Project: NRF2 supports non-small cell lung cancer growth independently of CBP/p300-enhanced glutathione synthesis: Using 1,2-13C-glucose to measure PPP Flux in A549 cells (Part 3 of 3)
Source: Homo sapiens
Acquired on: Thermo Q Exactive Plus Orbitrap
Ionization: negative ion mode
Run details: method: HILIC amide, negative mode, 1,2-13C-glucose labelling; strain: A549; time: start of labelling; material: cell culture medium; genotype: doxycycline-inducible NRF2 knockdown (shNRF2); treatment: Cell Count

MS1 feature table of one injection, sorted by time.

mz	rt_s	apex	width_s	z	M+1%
73.028	229	1.2e6	2	-	-
223.038	229	7.9e5	5	2	28
123.901	229	6.7e5	6	-	-
220.995	229	3.3e5	65	-	-
116.933	229	3.0e5	4	-	-
116.971	229	1.3e5	2	-	-
224.023	229	7.0e4	11	-	-
299.056	229	3.4e5	4	1	16
305.023	229	2.3e5	16	-	-
134.894	229	1.6e5	11	-	-
217.011	229	1.5e5	6	-	-
425.049	229	8.8e4	3	-	-
421.076	229	6.6e4	12	-	-
169.874	229	1.0e5	51	-	-
199.022	229	8.5e4	2	-	-
239.201	229	8.1e4	22	-	-
201.996	229	2.7e5	2	-	-
214.987	229	7.8e4	1	-	-
290.985	230	9.2e4	3	-	-
99.007	230	7.0e5	3	-	-
354.086	230	1.0e5	5	-	-
247.990	230	1.9e5	2	-	-
61.985	230	1.5e5	3	-	-
216.944	230	1.2e5	3	-	-
187.024	230	1.2e5	2	-	-
126.055	230	9.1e4	5	-	-
185.045	230	8.9e4	4	-	-
144.066	230	8.4e4	6	-	-
179.056	230	7.3e4	3	-	-
316.024	231	1.1e6	2	1	15
390.064	231	8.0e5	2	1	12
161.045	231	4.1e5	5	-	-
425.123	231	2.8e5	5	-	-
134.894	231	2.6e5	5	-	-
136.891	231	1.3e5	3	-	-
402.100	231	1.2e5	2	-	-
87.055	231	8.9e4	2	-	-
502.153	231	7.9e4	2	-	-
137.009	231	6.8e4	8	-	-
433.205	231	1.1e6	2	1	19
154.098	231	7.1e5	2	1	10
198.088	231	5.9e5	2	1	8
455.187	231	5.2e5	2	1	17
432.111	231	2.3e5	2	-	-
484.143	231	1.3e5	2	-	-
537.190	231	1.2e5	1	-	-
462.108	231	9.5e4	2	-	-
141.055	231	7.7e4	5	-	-
314.076	231	7.4e4	1	-	-
298.102	231	1.1e6	3	1	12
217.096	231	6.4e5	2	-	-
172.108	231	4.3e5	2	-	-
374.088	231	3.4e5	3	-	-
380.105	231	2.6e5	2	-	-
456.091	231	1.7e5	2	-	-
111.019	231	1.2e5	65	-	-
552.234	231	9.1e4	1	-	-
314.030	231	7.2e4	1	-	-
402.086	231	7.1e4	4	-	-
295.264	231	6.9e4	13	-	-
136.039	231	6.9e4	2	-	-
238.081	232	1.8e5	2	-	-
325.311	232	1.0e5	7	-	-
321.064	232	8.4e4	2	-	-
214.083	232	7.7e4	2	-	-
468.042	232	7.1e4	2	-	-
145.061	232	6.8e4	2	-	-
203.056	232	8.3e4	5	-	-
330.032	232	4.8e5	5	1	11
398.124	232	2.9e5	5	1	17
208.028	232	2.7e5	4	-	-
327.087	232	1.4e5	5	-	-
293.176	232	1.3e5	6	-	-
369.097	232	1.1e5	5	-	-
538.095	232	1.0e5	2	-	-
127.050	232	8.8e4	5	-	-
341.102	232	7.7e4	4	-	-
189.040	232	7.4e4	6	-	-
278.000	232	6.7e5	6	-	-
131.034	232	5.5e5	5	-	-
380.159	232	2.9e5	2	-	-
348.042	232	2.4e5	5	-	-
241.050	232	1.3e5	3	-	-
60.001	232	1.2e5	2	-	-
303.013	232	1.0e5	3	-	-
302.055	233	1.8e5	5	-	-
250.981	233	1.3e5	6	-	-
355.978	233	1.2e5	6	-	-
328.071	233	1.2e5	3	-	-
175.060	233	1.1e5	4	-	-
355.065	233	1.0e5	4	-	-
469.161	233	7.6e4	5	-	-
310.036	233	1.1e6	20	1	19
117.927	233	9.9e5	3	-	-
272.883	233	6.8e5	15	-	-
135.970	233	5.0e5	49	-	-
88.039	233	4.1e5	4	-	-
118.926	233	2.5e5	5	-	-
140.985	233	2.0e5	8	-	-
141.010	233	2.0e5	6	-	-
